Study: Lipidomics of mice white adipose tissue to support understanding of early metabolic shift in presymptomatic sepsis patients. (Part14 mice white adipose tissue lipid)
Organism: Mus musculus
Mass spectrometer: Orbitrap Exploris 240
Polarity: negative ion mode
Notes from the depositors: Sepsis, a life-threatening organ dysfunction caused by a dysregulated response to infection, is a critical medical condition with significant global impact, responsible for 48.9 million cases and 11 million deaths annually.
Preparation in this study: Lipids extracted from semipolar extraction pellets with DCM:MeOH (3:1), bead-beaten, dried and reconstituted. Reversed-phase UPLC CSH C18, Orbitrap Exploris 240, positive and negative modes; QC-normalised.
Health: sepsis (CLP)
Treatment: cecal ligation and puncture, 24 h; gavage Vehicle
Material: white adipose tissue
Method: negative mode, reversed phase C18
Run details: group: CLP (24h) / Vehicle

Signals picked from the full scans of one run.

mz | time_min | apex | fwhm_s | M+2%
745.118 | 4.16 | 8.3e5 | 4 | 61
655.068 | 4.16 | 2.9e5 | 3 | 40
519.103 | 4.17 | 4.8e5 | 6 | 26
768.109 | 4.18 | 3.7e5 | 4 | 39
752.047 | 4.20 | 4.7e5 | 4 | 15
740.020 | 4.20 | 2.3e5 | 3 | 50
738.022 | 4.20 | 2.0e5 | 4 | -
744.048 | 4.21 | 2.4e5 | 5 | 80
725.120 | 4.21 | 1.6e5 | 6 | 48
734.019 | 4.22 | 1.5e5 | 6 | 90
818.066 | 4.28 | 6.5e5 | 5 | 77
808.037 | 4.28 | 5.9e5 | 4 | 104
799.141 | 4.28 | 5.7e5 | 5 | 51
812.033 | 4.28 | 3.2e5 | 4 | 23
828.095 | 4.28 | 2.0e5 | 5 | -
834.005 | 4.33 | 1.9e5 | 4 | 94
303.939 | 4.33 | 1.5e5 | 34 | -
844.035 | 4.33 | 1.4e5 | 4 | 53
793.502 | 4.33 | 1.3e5 | 5 | -
673.098 | 4.37 | 9.1e5 | 9 | -
789.144 | 4.37 | 2.1e5 | 7 | 53
798.127 | 4.37 | 1.9e5 | 7 | -
924.037 | 4.38 | 8.0e5 | 7 | 87
905.113 | 4.38 | 7.7e5 | 7 | 58
938.091 | 4.38 | 2.4e5 | 7 | 77
934.065 | 4.38 | 2.1e5 | 6 | -
299.002 | 4.38 | 1.7e5 | 36 | -
263.889 | 4.39 | 1.4e5 | 19 | -
903.980 | 4.41 | 3.9e5 | 7 | -
210.950 | 4.42 | 4.0e5 | 40 | -
341.049 | 4.42 | 2.4e5 | 34 | -
930.061 | 4.42 | 1.6e5 | 7 | 53
255.822 | 4.42 | 1.6e5 | 23 | -
313.968 | 4.42 | 1.3e5 | 17 | -
905.978 | 4.43 | 6.4e5 | 7 | 69
803.105 | 4.43 | 4.2e5 | 6 | 64
202.079 | 4.44 | 1.0e6 | 9 | -
860.066 | 4.44 | 8.8e5 | 9 | 58
831.113 | 4.44 | 7.3e5 | 9 | 58
818.066 | 4.44 | 6.0e5 | 7 | 80
799.141 | 4.44 | 3.7e5 | 6 | 52
203.087 | 4.44 | 3.1e5 | 6 | -
829.095 | 4.44 | 2.0e5 | 5 | -
824.145 | 4.44 | 1.6e5 | 5 | 64
797.126 | 4.45 | 3.6e5 | 9 | -
811.035 | 4.45 | 2.6e5 | 6 | -
828.095 | 4.45 | 2.1e5 | 9 | -
675.096 | 4.45 | 1.9e5 | 4 | -
788.074 | 4.46 | 9.4e5 | 5 | 83
875.142 | 4.46 | 4.4e5 | 12 | 60
786.998 | 4.46 | 2.4e5 | 5 | 72
888.011 | 4.46 | 2.3e5 | 9 | 70
779.047 | 4.46 | 2.3e5 | 5 | -
886.013 | 4.46 | 2.0e5 | 10 | -
769.148 | 4.46 | 1.8e5 | 5 | -
834.032 | 4.46 | 1.6e5 | 5 | 63
297.047 | 4.46 | 1.4e5 | 5 | -
776.971 | 4.46 | 1.4e5 | 5 | -
727.101 | 4.47 | 9.7e5 | 5 | 53
769.502 | 4.47 | 5.5e5 | 5 | 11
780.045 | 4.47 | 5.4e5 | 5 | 41
824.003 | 4.47 | 4.3e5 | 5 | 85
761.996 | 4.47 | 3.7e5 | 5 | -
639.127 | 4.47 | 3.7e5 | 5 | 41
815.971 | 4.47 | 3.5e5 | 5 | 42
798.097 | 4.47 | 3.3e5 | 4 | -
593.122 | 4.47 | 3.1e5 | 5 | 29
813.975 | 4.47 | 2.8e5 | 5 | -
799.103 | 4.47 | 2.8e5 | 3 | -
778.049 | 4.47 | 2.5e5 | 5 | -
772.026 | 4.47 | 2.2e5 | 5 | -
722.050 | 4.47 | 1.9e5 | 4 | 43
828.000 | 4.47 | 1.7e5 | 4 | -
746.026 | 4.47 | 1.6e5 | 4 | 74
683.135 | 4.47 | 1.6e5 | 5 | -
770.149 | 4.47 | 1.6e5 | 4 | -
1189.250 | 4.47 | 1.3e5 | 3 | -
720.991 | 4.48 | 1.8e5 | 5 | 56
708.021 | 4.48 | 1.6e5 | 5 | -
718.995 | 4.48 | 1.4e5 | 5 | -
695.130 | 4.49 | 3.7e5 | 5 | 44
704.025 | 4.49 | 3.6e5 | 5 | 110
714.054 | 4.49 | 3.1e5 | 5 | 62
953.123 | 4.49 | 1.7e5 | 4 | 77
1152.351 | 4.49 | 1.4e5 | 3 | -
584.168 | 4.52 | 7.2e5 | 5 | 94
588.162 | 4.52 | 2.2e5 | 5 | -
604.226 | 4.52 | 2.0e5 | 5 | 36
594.197 | 4.53 | 7.1e5 | 5 | 67
346.177 | 4.54 | 2.5e5 | 4 | -
257.819 | 4.55 | 1.6e5 | 40 | -
221.842 | 4.57 | 4.5e5 | 40 | -
219.845 | 4.63 | 6.6e5 | 40 | -
848.058 | 4.65 | 2.5e5 | 7 | 84
205.840 | 4.66 | 5.7e5 | 35 | -
207.837 | 4.66 | 5.5e5 | 36 | -
858.087 | 4.66 | 2.9e5 | 5 | 49
209.834 | 4.66 | 2.1e5 | 16 | -
215.868 | 4.67 | 4.1e5 | 55 | -
217.866 | 4.69 | 2.7e5 | 55 | -
458.121 | 4.69 | 1.3e5 | 4 | 85
261.892 | 4.70 | 1.9e5 | 36 | -
706.023 | 4.73 | 1.8e5 | 3 | -
704.025 | 4.73 | 1.7e5 | 3 | -
716.052 | 4.73 | 1.3e5 | 3 | -
695.129 | 4.74 | 2.3e5 | 3 | 34
714.054 | 4.74 | 1.9e5 | 3 | -
922.027 | 4.75 | 8.0e5 | 10 | -
919.033 | 4.75 | 5.4e5 | 10 | -
909.061 | 4.75 | 2.4e5 | 10 | -
880.061 | 4.76 | 4.5e5 | 10 | -
905.062 | 4.76 | 4.3e5 | 10 | 104
941.145 | 4.76 | 1.4e5 | 3 | -
890.092 | 4.77 | 3.6e5 | 8 | -
916.187 | 4.77 | 2.9e5 | 5 | -
847.087 | 4.77 | 2.8e5 | 6 | -
847.161 | 4.77 | 2.4e5 | 7 | -
953.097 | 4.77 | 2.2e5 | 8 | -
924.143 | 4.77 | 2.0e5 | 8 | -
731.065 | 4.77 | 2.0e5 | 3 | -
917.169 | 4.77 | 1.9e5 | 10 | -
294.885 | 4.77 | 1.8e5 | 10 | -
857.115 | 4.78 | 6.4e5 | 5 | 63
943.069 | 4.78 | 5.5e5 | 8 | -
886.115 | 4.78 | 4.1e5 | 6 | 55
837.175 | 4.78 | 2.8e5 | 4 | -
907.111 | 4.78 | 2.2e5 | 7 | -
783.188 | 4.78 | 2.0e5 | 6 | -
845.164 | 4.78 | 2.0e5 | 8 | -
508.876 | 4.78 | 2.0e5 | 9 | -
917.087 | 4.78 | 2.0e5 | 8 | -
943.145 | 4.78 | 1.9e5 | 8 | -
841.113 | 4.78 | 1.7e5 | 5 | -
900.121 | 4.78 | 1.7e5 | 7 | -
744.139 | 4.78 | 1.6e5 | 4 | -
963.073 | 4.78 | 1.5e5 | 7 | -
297.047 | 4.79 | 7.3e5 | 5 | -
871.183 | 4.79 | 4.4e5 | 7 | -
828.196 | 4.79 | 3.9e5 | 5 | -
850.084 | 4.79 | 3.3e5 | 4 | -
201.071 | 4.79 | 2.8e5 | 5 | -
961.072 | 4.79 | 2.4e5 | 7 | -
915.191 | 4.79 | 2.4e5 | 7 | -
874.103 | 4.79 | 2.3e5 | 7 | -
203.074 | 4.80 | 4.5e5 | 5 | -
849.086 | 4.80 | 2.7e5 | 6 | -
899.080 | 4.80 | 2.3e5 | 8 | -
320.886 | 4.80 | 2.2e5 | 10 | -
901.122 | 4.80 | 2.1e5 | 5 | -
227.495 | 4.80 | 2.1e5 | 7 | -
915.090 | 4.80 | 2.0e5 | 10 | -
298.046 | 4.80 | 1.4e5 | 5 | -
954.095 | 4.81 | 3.5e5 | 7 | -
970.101 | 4.81 | 2.9e5 | 7 | 76
908.060 | 4.81 | 2.8e5 | 10 | -
784.187 | 4.81 | 1.8e5 | 5 | -
848.161 | 4.81 | 1.5e5 | 7 | -
944.065 | 4.82 | 6.0e5 | 8 | 35
942.067 | 4.82 | 5.4e5 | 8 | -
952.095 | 4.82 | 4.0e5 | 8 | -
918.168 | 4.82 | 3.0e5 | 7 | -
960.071 | 4.82 | 2.7e5 | 9 | -
923.142 | 4.82 | 2.5e5 | 7 | -
911.072 | 4.82 | 2.4e5 | 3 | -
962.070 | 4.82 | 2.3e5 | 8 | -
833.191 | 4.82 | 2.2e5 | 6 | -
848.087 | 4.82 | 1.9e5 | 6 | -
920.030 | 4.84 | 9.7e5 | 10 | -
918.032 | 4.85 | 7.1e5 | 10 | -
941.147 | 4.85 | 2.0e5 | 3 | -
729.178 | 4.85 | 1.6e5 | 5 | -
704.026 | 4.89 | 3.1e5 | 5 | 102
695.130 | 4.89 | 3.1e5 | 5 | 32
708.021 | 4.89 | 1.3e5 | 4 | -
714.055 | 4.90 | 2.4e5 | 5 | 76
819.517 | 4.91 | 1.3e5 | 6 | -
407.295 | 4.92 | 1.9e5 | 5 | -
938.089 | 4.95 | 3.7e5 | 5 | 91
903.980 | 4.96 | 8.9e5 | 5 | -
934.066 | 4.96 | 4.9e5 | 5 | 56
857.131 | 4.96 | 4.8e5 | 5 | 59
779.116 | 4.96 | 4.5e5 | 5 | 80
877.114 | 4.96 | 3.5e5 | 5 | 71
806.135 | 4.96 | 2.3e5 | 5 | 56
912.017 | 4.96 | 2.0e5 | 5 | -
948.117 | 4.96 | 1.9e5 | 5 | 65
699.094 | 4.96 | 1.7e5 | 3 | 49
871.007 | 4.96 | 1.7e5 | 5 | 46
869.009 | 4.96 | 1.5e5 | 5 | -
879.038 | 4.96 | 1.3e5 | 5 | -
930.062 | 4.97 | 2.8e5 | 5 | 69
974.019 | 4.97 | 1.7e5 | 5 | 67
820.064 | 4.97 | 1.7e5 | 7 | 30
939.015 | 4.97 | 1.6e5 | 4 | -
818.066 | 5.00 | 1.6e5 | 11 | -
566.442 | 5.03 | 3.5e5 | 5 | 9
719.534 | 5.16 | 2.7e5 | 7 | -
606.211 | 5.16 | 1.3e5 | 5 | -
217.866 | 5.17 | 3.0e5 | 76 | -
798.101 | 5.17 | 1.4e5 | 5 | 37
778.045 | 5.17 | 1.3e5 | 5 | -
667.135 | 5.18 | 6.6e5 | 5 | 42
693.997 | 5.18 | 4.8e5 | 6 | -
563.130 | 5.18 | 4.7e5 | 5 | 31
788.073 | 5.18 | 3.7e5 | 5 | 70
493.242 | 5.18 | 2.0e5 | 78 | -
769.147 | 5.18 | 2.0e5 | 5 | 48
720.079 | 5.18 | 1.8e5 | 6 | -
754.008 | 5.18 | 1.8e5 | 6 | -
774.065 | 5.18 | 1.6e5 | 5 | 50
686.060 | 5.18 | 1.4e5 | 5 | -
721.077 | 5.18 | 1.4e5 | 6 | -
727.033 | 5.18 | 1.4e5 | 6 | 64
792.070 | 5.18 | 1.3e5 | 5 | -
728.107 | 5.19 | 7.0e5 | 6 | 75
718.047 | 5.19 | 6.2e5 | 6 | 11
695.994 | 5.19 | 6.1e5 | 5 | 55
764.036 | 5.19 | 4.1e5 | 5 | 67
712.059 | 5.19 | 2.6e5 | 5 | -
261.892 | 5.19 | 2.3e5 | 76 | -
203.087 | 5.19 | 2.2e5 | 5 | -
756.005 | 5.19 | 2.1e5 | 5 | 44
780.043 | 5.19 | 1.9e5 | 5 | 56
461.116 | 5.19 | 1.3e5 | 7 | -
738.135 | 5.20 | 3.6e5 | 5 | 46
671.099 | 5.20 | 2.8e5 | 5 | 50
914.009 | 5.20 | 2.1e5 | 5 | -
702.030 | 5.20 | 2.0e5 | 5 | -
709.182 | 5.20 | 1.9e5 | 5 | 30
789.144 | 5.21 | 5.5e5 | 5 | 56
916.006 | 5.21 | 2.4e5 | 5 | 48
907.115 | 5.21 | 1.3e5 | 5 | -
409.311 | 5.22 | 8.1e5 | 5 | 4
544.173 | 5.24 | 3.3e5 | 5 | 99
205.840 | 5.29 | 5.8e5 | 76 | -
838.011 | 5.29 | 4.0e5 | 5 | 100
755.115 | 5.29 | 1.9e5 | 6 | 53
842.006 | 5.30 | 2.2e5 | 4 | -
829.979 | 5.30 | 2.1e5 | 4 | 44
776.038 | 5.30 | 1.6e5 | 5 | -
827.982 | 5.30 | 1.3e5 | 3 | -
829.115 | 5.30 | 1.3e5 | 5 | -
219.892 | 5.31 | 1.5e5 | 75 | -
902.038 | 5.31 | 1.4e5 | 6 | -
824.544 | 5.32 | 3.6e5 | 6 | -
893.089 | 5.32 | 3.6e5 | 7 | -
831.113 | 5.32 | 3.3e5 | 6 | -
866.008 | 5.32 | 3.2e5 | 5 | -
834.035 | 5.32 | 2.6e5 | 5 | -
891.008 | 5.32 | 2.6e5 | 3 | 101
902.113 | 5.32 | 2.2e5 | 7 | 92
903.037 | 5.32 | 1.6e5 | 5 | -
946.021 | 5.32 | 1.5e5 | 6 | -
365.884 | 5.32 | 1.4e5 | 82 | -
789.144 | 5.33 | 7.1e5 | 5 | 72
203.087 | 5.33 | 5.7e5 | 5 | -
802.121 | 5.33 | 2.6e5 | 5 | 67
203.074 | 5.33 | 2.2e5 | 5 | -
938.043 | 5.33 | 1.5e5 | 5 | 65
915.017 | 5.33 | 1.4e5 | 5 | -
905.976 | 5.33 | 1.4e5 | 5 | 93
876.037 | 5.34 | 4.4e5 | 5 | -
815.142 | 5.34 | 3.3e5 | 5 | 48
833.034 | 5.34 | 3.0e5 | 5 | -
901.039 | 5.35 | 2.6e5 | 5 | -
835.032 | 5.35 | 2.5e5 | 6 | 49
928.014 | 5.35 | 2.0e5 | 5 | 94
239.949 | 5.35 | 1.9e5 | 78 | -
653.089 | 5.35 | 1.6e5 | 6 | -
209.834 | 5.36 | 2.5e5 | 75 | -
263.889 | 5.37 | 1.9e5 | 71 | -
221.889 | 5.39 | 1.8e5 | 66 | -
771.517 | 5.40 | 6.6e5 | 6 | 15
806.497 | 5.44 | 2.0e5 | 6 | 22
820.073 | 5.44 | 2.0e5 | 7 | -
898.559 | 5.44 | 1.7e5 | 7 | -
845.076 | 5.44 | 1.5e5 | 6 | 95
812.042 | 5.45 | 7.7e5 | 6 | -
842.127 | 5.45 | 5.0e5 | 5 | 46
1030.047 | 5.45 | 4.5e5 | 6 | 46
803.105 | 5.45 | 3.9e5 | 5 | 61
1028.049 | 5.45 | 3.6e5 | 6 | -
1020.018 | 5.45 | 2.5e5 | 5 | 51
785.180 | 5.45 | 1.9e5 | 6 | 60
846.155 | 5.45 | 1.8e5 | 5 | 77
818.029 | 5.45 | 1.5e5 | 5 | -
1438.302 | 5.45 | 1.4e5 | 4 | -
874.051 | 5.45 | 1.3e5 | 7 | -
1007.148 | 5.46 | 4.4e5 | 5 | 86
956.151 | 5.46 | 2.7e5 | 5 | 81
929.132 | 5.46 | 2.4e5 | 5 | 106
1018.020 | 5.46 | 1.5e5 | 5 | -
1039.079 | 5.46 | 1.4e5 | 6 | 51
472.137 | 5.46 | 1.3e5 | 6 | 102
884.050 | 5.47 | 2.6e5 | 15 | -
882.053 | 5.47 | 1.8e5 | 6 | -
297.047 | 5.47 | 1.3e5 | 7 | -
832.513 | 5.57 | 3.4e5 | 9 | 17
806.135 | 5.58 | 4.8e5 | 6 | -
895.082 | 5.58 | 2.2e5 | 7 | -
789.144 | 5.58 | 2.2e5 | 5 | 56
876.038 | 5.58 | 2.2e5 | 5 | -
502.138 | 5.58 | 1.9e5 | 77 | -
902.113 | 5.58 | 1.9e5 | 6 | 63
857.132 | 5.59 | 7.9e5 | 6 | -
779.115 | 5.59 | 5.2e5 | 6 | 100
807.136 | 5.59 | 4.1e5 | 5 | 35
221.025 | 5.59 | 2.8e5 | 78 | -
203.087 | 5.59 | 2.1e5 | 6 | -
886.054 | 5.59 | 1.7e5 | 13 | -
219.845 | 5.60 | 7.2e5 | 77 | -
221.842 | 5.60 | 5.0e5 | 77 | -
229.920 | 5.61 | 2.5e5 | 76 | -
225.897 | 5.61 | 2.1e5 | 78 | -
229.874 | 5.61 | 1.9e5 | 78 | -
305.936 | 5.61 | 1.3e5 | 39 | -
207.837 | 5.63 | 6.0e5 | 76 | -
215.868 | 5.63 | 4.2e5 | 76 | -
255.822 | 5.63 | 1.8e5 | 76 | -
1028.049 | 5.70 | 7.1e5 | 7 | 103
1020.018 | 5.70 | 3.7e5 | 7 | 53
1009.126 | 5.70 | 3.6e5 | 7 | 85
1018.020 | 5.70 | 2.6e5 | 7 | -
956.153 | 5.70 | 1.5e5 | 6 | -
893.155 | 5.71 | 6.7e5 | 9 | 75
1038.078 | 5.71 | 3.3e5 | 6 | 75
1007.148 | 5.71 | 2.4e5 | 9 | -
957.153 | 5.71 | 1.5e5 | 6 | 47
874.560 | 5.72 | 4.0e5 | 12 | 20
210.950 | 5.76 | 4.5e5 | 79 | -
299.002 | 5.76 | 1.9e5 | 78 | -
257.819 | 5.77 | 1.9e5 | 75 | -
789.145 | 5.77 | 1.5e5 | 5 | 51
838.011 | 5.78 | 9.6e5 | 6 | -
829.115 | 5.78 | 7.8e5 | 6 | 55
833.517 | 5.78 | 3.1e5 | 7 | -
829.980 | 5.78 | 2.8e5 | 5 | 62
858.068 | 5.78 | 2.0e5 | 5 | 37
870.001 | 5.78 | 2.0e5 | 6 | 50
857.131 | 5.78 | 1.9e5 | 5 | -
868.003 | 5.78 | 1.6e5 | 7 | -
504.135 | 5.78 | 1.3e5 | 76 | -
760.491 | 5.78 | 1.3e5 | 6 | -
848.040 | 5.79 | 7.4e5 | 5 | 85
827.982 | 5.79 | 2.0e5 | 6 | -
832.513 | 5.80 | 3.1e5 | 8 | -
863.163 | 5.80 | 2.4e5 | 5 | 60
944.020 | 5.80 | 1.6e5 | 6 | 65
774.529 | 5.81 | 2.6e5 | 9 | 15
952.051 | 5.81 | 1.9e5 | 5 | 94
782.497 | 5.82 | 2.4e5 | 8 | -
1009.126 | 5.87 | 7.0e5 | 6 | 71
929.131 | 5.87 | 2.3e5 | 6 | 107
803.105 | 5.88 | 5.9e5 | 6 | 66
1007.148 | 5.88 | 4.4e5 | 9 | -
956.151 | 5.88 | 2.5e5 | 7 | 82
1020.018 | 5.89 | 7.0e5 | 5 | 60
1018.020 | 5.89 | 5.3e5 | 6 | -
1038.077 | 5.89 | 5.1e5 | 7 | 89
231.917 | 5.89 | 1.7e5 | 76 | -
770.013 | 5.90 | 3.6e5 | 6 | 51
768.016 | 5.90 | 2.8e5 | 5 | -
798.102 | 5.90 | 1.3e5 | 6 | 45
570.189 | 5.90 | 1.3e5 | 5 | 103
778.044 | 5.91 | 9.5e5 | 6 | 107
788.073 | 5.91 | 5.9e5 | 6 | 76
782.040 | 5.91 | 4.6e5 | 6 | 21
769.148 | 5.92 | 7.2e5 | 6 | 52
733.550 | 5.92 | 6.8e5 | 7 | 11
894.084 | 5.96 | 2.0e5 | 11 | -
859.534 | 5.97 | 5.3e5 | 7 | 16
883.533 | 5.97 | 4.0e5 | 7 | -
562.184 | 5.97 | 4.0e5 | 6 | 105
808.513 | 5.97 | 2.8e5 | 11 | -
939.161 | 5.97 | 1.5e5 | 7 | -
572.213 | 5.98 | 3.9e5 | 6 | 73
893.087 | 5.99 | 1.6e5 | 11 | -
940.161 | 5.99 | 1.6e5 | 6 | -
256.955 | 6.00 | 3.7e5 | 78 | -
905.978 | 6.00 | 1.5e5 | 5 | 69
831.112 | 6.01 | 1.9e5 | 6 | 87
888.061 | 6.02 | 8.5e5 | 6 | 62
806.135 | 6.02 | 7.6e5 | 6 | 60
303.939 | 6.02 | 1.9e5 | 76 | -
866.008 | 6.02 | 1.5e5 | 6 | -
915.013 | 6.02 | 1.4e5 | 5 | 56
800.544 | 6.03 | 9.7e5 | 16 | -
758.497 | 6.03 | 4.1e5 | 7 | -
876.038 | 6.03 | 1.9e5 | 7 | -
877.038 | 6.03 | 1.7e5 | 7 | -
891.009 | 6.03 | 1.5e5 | 5 | 97
204.974 | 6.04 | 1.3e5 | 51 | -
341.049 | 6.06 | 2.7e5 | 78 | -
844.014 | 6.11 | 2.6e5 | 4 | -
846.011 | 6.12 | 3.7e5 | 4 | 59
874.100 | 6.12 | 3.4e5 | 4 | 50
880.122 | 6.12 | 2.1e5 | 4 | -
817.151 | 6.12 | 1.8e5 | 4 | 70
879.125 | 6.13 | 1.9e5 | 3 | -
878.124 | 6.13 | 1.7e5 | 4 | -
